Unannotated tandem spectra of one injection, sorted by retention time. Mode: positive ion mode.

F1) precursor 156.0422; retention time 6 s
56.965 2
72.937 56
74.097 17
90.948 21
96.938 3
102.948 2
108.958 4
113.964 86
114.948 2
114.966 2
115.964 6
130.063 9
131.974 51
132.959 9
149.985 3
156.042 100

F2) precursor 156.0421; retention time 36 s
72.937 73
73.938 2
74.097 17
74.938 2
90.948 24
95.048 3
96.938 2
108.958 6
113.964 90
114.965 4
115.964 7
130.063 10
131.974 51
132.959 5
156.042 100

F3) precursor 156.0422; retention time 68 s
56.965 2
72.937 55
74.097 19
90.948 18
96.938 2
102.948 2
108.958 4
113.964 80
114.966 2
115.964 2
126.956 2
130.063 12
131.974 44
132.959 7
133.975 2
140.046 2
149.985 2
156.042 100

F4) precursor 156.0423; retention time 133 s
56.965 2
72.937 68
73.938 2
74.097 14
74.938 2
90.948 29
108.958 6
113.964 100
114.967 6
115.964 7
130.063 11
131.974 56
132.959 3
156.042 87

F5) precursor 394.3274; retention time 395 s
55.976 3
249.944 3
394.329 100

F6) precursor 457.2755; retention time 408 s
51.983 4
125.847 4
245.128 4
275.110 25
413.747 5
457.277 100

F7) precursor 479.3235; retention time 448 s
80.043 4
98.984 3
124.938 37
311.139 13
479.325 100

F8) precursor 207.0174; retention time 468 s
113.964 6
115.964 100
124.087 2
133.975 33
156.991 2
165.114 7
165.991 7
184.002 13

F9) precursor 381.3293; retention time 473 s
129.048 21
145.043 35
211.933 5
381.330 100

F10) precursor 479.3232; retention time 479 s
63.037 2
89.060 3
93.110 2
119.993 2
124.938 43
134.936 2
283.263 5
311.136 11
429.676 3
479.323 100

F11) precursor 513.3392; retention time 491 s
176.961 2
228.151 2
275.110 36
455.337 3
513.340 100

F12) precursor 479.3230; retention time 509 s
98.984 5
124.938 36
246.004 2
262.813 2
311.135 18
336.227 3
479.324 100

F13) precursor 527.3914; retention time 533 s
53.933 4
69.028 4
89.059 10
217.172 5
227.201 27
244.206 5
289.941 5
346.395 7
388.956 5
477.585 5
527.392 100

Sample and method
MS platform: Q Exactive
Study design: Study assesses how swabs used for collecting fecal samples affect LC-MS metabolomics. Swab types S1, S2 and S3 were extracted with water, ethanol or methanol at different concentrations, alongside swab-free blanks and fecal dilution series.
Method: C18 RP-UHPLC Q Exactive positive
Run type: blank
Title: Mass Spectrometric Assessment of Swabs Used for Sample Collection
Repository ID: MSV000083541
